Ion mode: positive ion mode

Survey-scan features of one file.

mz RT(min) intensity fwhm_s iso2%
676.134 3.31 8.3e1 5 70
401.103 3.31 6.9e1 6 -
367.102 3.31 6.0e1 4 -
368.104 3.31 5.8e1 4 -
573.162 3.31 5.2e1 5 -
918.152 3.32 1.4e2 5 69
516.084 3.32 9.2e1 6 -
756.098 3.32 8.2e1 6 59
502.991 3.33 8.4e1 6 -
239.050 3.33 7.2e1 5 -
367.097 3.33 5.4e1 6 -
189.051 3.33 5.1e1 4 -
468.068 3.33 4.8e1 2 -
1004.105 3.33 4.4e1 2 -
146.062 3.34 1.0e2 5 -
508.988 3.34 7.6e1 9 -
304.008 3.34 6.0e1 6 -
375.985 3.34 5.9e1 7 -
373.993 3.34 5.4e1 4 -
351.103 3.34 4.7e1 5 -
850.133 3.35 1.3e2 3 -
712.095 3.35 1.3e2 7 -
805.082 3.35 1.2e2 3 -
714.096 3.35 9.2e1 6 -
852.136 3.35 7.7e1 2 -
546.032 3.35 7.1e1 5 -
667.045 3.35 6.2e1 5 -
425.035 3.35 5.7e1 6 -
235.538 3.35 4.2e1 3 -
235.986 3.36 7.2e1 3 -
422.028 3.36 6.1e1 9 -
193.087 3.37 9.8e1 3 -
161.061 3.37 6.7e1 4 -
225.076 3.37 4.1e1 3 -
751.166 3.37 6.2e1 5 -
773.212 3.40 4.2e1 4 -
101.010 3.41 5.5e1 20 -
178.990 3.41 4.4e1 10 -
158.963 3.42 1.6e2 19 -
141.960 3.42 1.1e2 19 -
310.146 3.42 6.1e1 3 -
133.977 3.42 4.9e1 11 -
140.956 3.45 6.8e1 6 -
369.118 3.46 7.2e1 4 -
457.117 3.47 1.1e2 4 -
139.990 3.47 6.9e1 18 -
142.993 3.47 4.4e1 10 -
408.021 3.48 6.3e1 3 -
289.995 3.48 8.3e1 3 -
584.117 3.48 5.2e1 2 -
546.056 3.49 2.0e2 3 -
859.150 3.49 1.3e2 3 -
810.141 3.49 1.3e2 3 -
811.148 3.49 1.2e2 4 -
665.085 3.49 1.1e2 3 -
664.078 3.49 1.1e2 3 -
1263.254 3.49 8.6e1 2 -
863.147 3.49 8.1e1 3 -
903.289 3.49 7.0e1 2 -
587.086 3.49 6.9e1 3 -
381.119 3.49 6.6e1 3 -
852.148 3.49 6.6e1 2 -
787.172 3.49 6.2e1 3 -
595.175 3.49 6.0e1 7 -
851.151 3.49 4.8e1 3 -
548.053 3.50 1.0e2 3 -
129.051 3.50 6.3e1 5 -
795.172 3.50 5.5e1 4 -
339.117 3.52 1.4e2 5 -
207.064 3.52 1.0e2 6 -
505.011 3.52 6.7e1 3 -
295.132 3.53 6.9e1 3 -
331.128 3.53 5.9e1 3 -
147.046 3.53 1.7e2 4 -
165.058 3.53 8.3e1 3 -
349.089 3.53 8.2e1 2 -
176.973 3.53 8.1e1 3 -
429.038 3.53 7.6e1 3 -
365.069 3.53 6.2e1 3 -
562.048 3.53 5.7e1 3 -
353.132 3.53 4.7e1 4 -
713.104 3.53 4.4e1 3 -
465.104 3.55 9.7e1 5 -
677.314 3.55 8.7e1 3 -
433.115 3.56 1.1e2 3 -
427.163 3.56 6.8e1 3 -
130.161 3.57 9.8e1 3 -
514.234 3.57 5.0e1 5 -
125.967 3.58 5.6e1 19 -
128.953 3.58 5.4e1 9 -
101.508 3.59 6.2e1 19 -
101.967 3.60 8.8e1 18 -
137.966 3.60 5.8e1 19 -
184.987 3.61 1.6e2 19 -
140.995 3.61 1.0e2 19 -
186.986 3.61 6.7e1 4 -
566.035 3.62 1.1e2 3 -
369.120 3.62 1.0e2 3 -
568.034 3.62 7.4e1 3 -
386.128 3.62 4.4e1 3 -
145.956 3.63 1.1e2 18 -
147.936 3.63 7.2e1 56 -
149.934 3.63 5.2e1 8 -
133.977 3.63 4.5e1 6 -
147.046 3.64 1.2e2 3 -
280.082 3.64 7.1e1 3 -
353.137 3.65 9.8e1 3 -
229.154 3.65 8.5e1 3 -
845.153 3.66 1.8e2 6 -
653.090 3.66 1.7e2 6 -
652.093 3.66 9.9e1 8 -
376.104 3.66 9.9e1 3 -
392.075 3.66 8.3e1 4 -
571.095 3.66 5.9e1 5 -
850.115 3.66 5.4e1 6 -
1163.310 3.66 4.4e1 2 -
768.186 3.67 1.4e2 4 -
740.650 3.67 9.9e1 4 -
1538.883 3.67 8.9e1 2 -
422.142 3.67 8.9e1 3 -
877.188 3.67 6.3e1 4 -
744.491 3.68 1.9e2 3 -
742.632 3.68 1.5e2 4 -
1530.380 3.68 1.2e2 3 59
1880.033 3.68 9.7e1 3 72
1881.532 3.68 9.5e1 3 -
1506.462 3.68 6.8e1 2 -
599.190 3.68 6.6e1 4 -
849.128 3.68 6.5e1 6 -
1627.533 3.68 6.3e1 2 -
449.113 3.68 6.0e1 4 -
1684.449 3.68 5.3e1 2 -
571.085 3.68 4.5e1 4 -
786.292 3.68 4.3e1 3 -
1226.256 3.69 1.2e2 4 -
847.137 3.69 1.0e2 4 -
801.147 3.69 8.9e1 7 -
919.145 3.69 6.5e1 3 -
1167.753 3.69 5.5e1 4 -
863.124 3.69 5.1e1 5 -
309.115 3.69 5.0e1 3 -
688.278 3.69 5.0e1 2 -
794.147 3.70 2.0e2 6 -
836.160 3.70 1.9e2 5 24
795.152 3.70 1.8e2 5 -
649.091 3.70 1.1e2 7 -
869.118 3.70 1.0e2 7 -
831.158 3.70 8.3e1 3 -
129.055 3.70 7.9e1 6 -
1166.752 3.70 5.6e1 4 -
705.055 3.70 5.3e1 5 -
834.132 3.70 5.1e1 5 -
1165.749 3.70 4.7e1 4 -
871.124 3.70 4.1e1 6 -
648.084 3.70 1.2e2 8 -
832.137 3.70 6.6e1 5 -
835.152 3.70 5.2e1 6 -
866.109 3.70 5.0e1 4 -
790.148 3.70 4.7e1 6 -
1220.228 3.71 1.6e2 3 -
505.031 3.71 4.1e1 3 -
1222.224 3.72 1.4e2 3 -
182.065 3.73 1.6e2 3 -
521.207 3.73 1.2e2 4 -
630.313 3.73 6.0e1 3 -
423.175 3.74 1.5e2 3 -
293.116 3.74 9.7e1 3 -
870.124 3.75 5.3e1 6 -
875.162 3.75 1.6e2 3 56
866.121 3.75 1.5e2 4 63
592.127 3.75 5.6e1 3 -
497.002 3.75 5.1e1 4 -
415.081 3.76 2.1e2 2 -
176.971 3.76 2.0e2 3 -
386.122 3.76 1.9e2 3 -
829.179 3.76 1.9e2 2 -
1185.276 3.76 1.7e2 2 -
236.991 3.76 1.3e2 3 -
177.055 3.76 1.1e2 6 -
443.053 3.76 9.0e1 3 -
141.962 3.76 8.7e1 5 -
538.332 3.76 7.8e1 4 -
278.033 3.76 7.2e1 3 -
494.006 3.76 5.3e1 4 -
175.042 3.76 4.8e1 3 -
440.040 3.77 1.5e2 3 -
238.990 3.77 6.0e1 4 -
727.214 3.78 4.6e1 3 -
505.184 3.79 1.1e2 5 -
498.264 3.79 9.9e1 3 -
675.133 3.80 1.6e2 2 -
677.132 3.80 8.9e1 3 -
456.152 3.81 1.9e2 3 -
328.029 3.81 9.1e1 4 -
371.060 3.81 5.7e1 2 -
114.960 3.81 5.4e1 14 -
526.082 3.81 4.8e1 4 -
484.144 3.81 4.2e1 4 -
334.026 3.81 5.4e1 4 -
294.101 3.81 4.3e1 3 -
297.084 3.83 4.5e1 24 -
133.977 3.84 5.0e1 27 -
193.125 3.85 8.4e1 4 -
536.999 3.86 1.9e2 3 -
237.071 3.86 1.6e2 3 -
539.000 3.86 8.5e1 3 -
140.993 3.88 7.5e1 4 -
373.129 3.89 7.0e1 2 -
404.155 3.90 1.4e2 3 -
225.076 3.90 1.4e2 4 -
209.155 3.90 7.1e1 4 -
409.112 3.91 2.0e2 3 -
1053.220 3.91 1.6e2 2 -
667.088 3.92 2.0e2 5 -
1275.254 3.92 1.5e2 3 -
1221.326 3.92 1.3e2 2 -
1055.234 3.92 8.0e1 3 -
1890.426 3.92 7.9e1 2 -
660.082 3.92 7.8e1 4 -
706.094 3.92 7.2e1 4 -
613.615 3.92 6.4e1 4 -
503.029 3.92 6.2e1 3 -
737.058 3.92 4.9e1 3 -
1115.195 3.92 2.1e2 2 54
1887.420 3.92 1.6e2 2 -
303.051 3.92 1.6e2 4 -
950.133 3.92 1.5e2 3 -
610.160 3.92 1.1e2 3 -
676.315 3.92 1.1e2 5 -
638.120 3.92 1.0e2 3 -
611.758 3.92 1.0e2 3 -
705.090 3.92 8.2e1 4 -
717.080 3.92 7.8e1 4 -
447.098 3.92 7.3e1 3 -
548.048 3.92 6.1e1 4 -
354.554 3.92 4.5e1 3 -
544.055 3.92 4.4e1 3 -
465.105 3.92 4.1e1 4 -
546.062 3.93 1.0e2 6 -
145.048 3.93 5.1e1 5 -
291.176 3.94 1.1e2 2 -
706.331 3.95 1.6e2 4 -
530.249 3.95 1.2e2 3 -
207.139 3.95 6.8e1 2 -
354.121 3.96 1.2e2 3 -
137.966 3.97 6.5e1 29 -
186.981 3.97 6.4e1 2 -
343.124 3.97 4.6e1 3 -
142.992 3.98 4.4e1 14 -
139.989 3.99 7.7e1 26 -
182.964 3.99 5.8e1 26 -
140.954 4.00 8.4e1 29 -
114.961 4.01 4.8e1 12 -
1263.237 4.03 2.0e2 3 63
665.118 4.03 1.9e2 3 -
503.194 4.03 9.7e1 3 -
983.115 4.03 9.0e1 2 -
733.059 4.03 6.4e1 4 -
613.166 4.03 5.8e1 4 -
1133.182 4.03 4.6e1 3 -
518.018 4.03 1.4e2 4 -
687.077 4.03 1.1e2 4 -
1308.231 4.03 9.2e1 3 -
379.036 4.03 8.0e1 3 -
676.076 4.03 7.7e1 3 -
301.032 4.03 7.5e1 4 -
678.084 4.03 5.6e1 3 -
735.052 4.03 5.3e1 3 -
722.086 4.04 1.0e2 3 -
719.061 4.04 4.3e1 4 -
177.057 4.07 5.9e1 14 -
565.157 4.07 5.1e1 3 -
119.960 4.08 4.1e1 26 -
554.179 4.09 7.9e1 2 -
182.963 4.09 5.5e1 11 -
697.158 4.09 4.7e1 4 -
218.103 4.10 1.9e2 3 -
207.066 4.10 1.6e2 3 -
113.965 4.10 1.1e2 29 -
200.094 4.10 5.6e1 3 -
229.049 4.10 4.7e1 3 -
320.032 4.10 4.4e1 2 -
156.990 4.11 4.9e1 4 -
711.218 4.12 1.6e2 3 -
787.233 4.12 9.8e1 5 -
154.968 4.12 8.1e1 30 -
565.164 4.12 4.6e1 4 -
193.051 4.13 9.9e1 2 -
114.959 4.14 4.5e1 6 -
281.051 4.14 4.1e1 6 -
164.021 4.14 1.6e2 3 -
609.120 4.14 7.8e1 4 -
105.039 4.14 7.6e1 4 -
265.946 4.14 5.1e1 3 -
741.234 4.15 1.9e2 3 -
303.138 4.15 1.4e2 4 -
130.969 4.15 4.7e1 20 -
117.961 4.16 1.8e2 30 -
611.160 4.17 6.3e1 4 -
746.323 4.18 6.5e1 4 -
651.092 4.19 1.7e2 6 43
649.088 4.19 1.2e2 5 -
530.062 4.19 9.3e1 5 68
505.036 4.19 5.7e1 4 -
1211.322 4.19 2.0e2 4 30
622.124 4.19 1.4e2 4 -
1648.353 4.19 9.4e1 3 -
162.096 4.19 9.3e1 4 -
1784.506 4.19 7.6e1 4 -
703.062 4.19 6.6e1 4 -
1153.166 4.19 5.2e1 2 -
1246.748 4.19 4.8e1 4 -
1052.197 4.19 4.5e1 3 -
1812.959 4.20 1.1e2 3 -
1836.415 4.20 8.3e1 3 -
701.077 4.20 8.2e1 3 -
993.116 4.20 7.3e1 3 -
550.083 4.20 6.9e1 4 -
1811.463 4.20 6.3e1 2 -
1239.249 4.20 6.1e1 3 -
145.049 4.20 5.8e1 4 -
1514.376 4.20 5.4e1 3 -
1515.877 4.20 5.1e1 3 -
127.039 4.20 4.1e1 5 -
237.190 4.21 1.9e2 4 -
599.201 4.21 1.5e2 4 -
599.399 4.21 1.2e2 4 -
1238.262 4.21 7.7e1 3 -
379.054 4.21 7.7e1 5 -
1844.418 4.21 7.4e1 4 -
1317.223 4.21 4.2e1 5 -
633.127 4.22 1.8e2 6 -
644.089 4.22 9.3e1 4 -
976.229 4.22 6.3e1 4 -
1567.397 4.22 5.2e1 4 -
811.154 4.22 4.9e1 3 -
666.244 4.22 4.7e1 4 -
618.156 4.23 9.2e1 5 -
596.415 4.23 8.2e1 4 -
1242.257 4.23 7.9e1 3 -
1080.198 4.23 7.3e1 5 -
1245.753 4.23 4.9e1 2 -
686.297 4.23 4.8e1 4 -
721.053 4.24 6.6e1 4 -
731.128 4.24 6.1e1 4 -
662.102 4.24 5.5e1 7 -
691.099 4.24 5.0e1 5 -
303.051 4.25 1.5e2 3 -
733.144 4.25 1.4e2 2 -
690.109 4.25 1.4e2 2 -
1189.336 4.25 1.3e2 4 25
710.133 4.25 1.1e2 3 -
696.113 4.25 6.1e1 3 -
484.246 4.25 5.1e1 3 -
1037.199 4.25 5.8e1 2 -
964.157 4.26 6.2e1 3 -
948.159 4.26 6.2e1 4 -
625.779 4.27 1.9e2 3 -
1303.282 4.27 1.7e2 3 -
1901.464 4.27 1.6e2 2 -
1899.450 4.27 1.4e2 2 -
674.107 4.27 9.2e1 4 -
1065.216 4.27 8.2e1 2 -
639.631 4.27 7.8e1 3 -
1113.219 4.27 6.5e1 3 -
1903.457 4.27 6.1e1 3 -
562.065 4.27 5.9e1 4 -
725.106 4.27 5.3e1 3 -
519.049 4.28 1.8e2 3 45
978.163 4.28 1.7e2 3 -
1143.220 4.28 1.6e2 3 -
681.107 4.28 1.5e2 3 -
1930.463 4.28 1.5e2 2 -
317.067 4.28 1.4e2 3 -
560.075 4.28 9.8e1 3 -
1145.229 4.28 9.4e1 3 -
652.639 4.28 8.0e1 2 -
674.097 4.28 7.0e1 4 -
443.299 4.29 2.1e2 3 -
631.196 4.29 1.0e2 3 -
535.038 4.29 5.2e1 3 -
186.957 4.30 4.7e1 5 -
646.124 4.30 1.0e2 4 -
1264.239 4.30 7.2e1 4 -
967.154 4.30 7.2e1 2 -
1115.190 4.30 6.9e1 4 75
617.172 4.31 1.4e2 3 -
706.091 4.31 1.4e2 3 -
1289.267 4.31 1.1e2 2 -
592.257 4.31 8.4e1 3 -
739.049 4.31 6.6e1 4 -
717.074 4.31 6.1e1 6 -
484.251 4.31 6.0e1 5 -
721.051 4.31 4.5e1 3 -
289.064 4.32 1.8e2 3 -
502.023 4.32 1.6e2 4 -
576.260 4.32 1.6e2 3 -
951.133 4.32 9.9e1 3 -
379.035 4.32 8.3e1 3 -
719.060 4.32 7.5e1 8 -
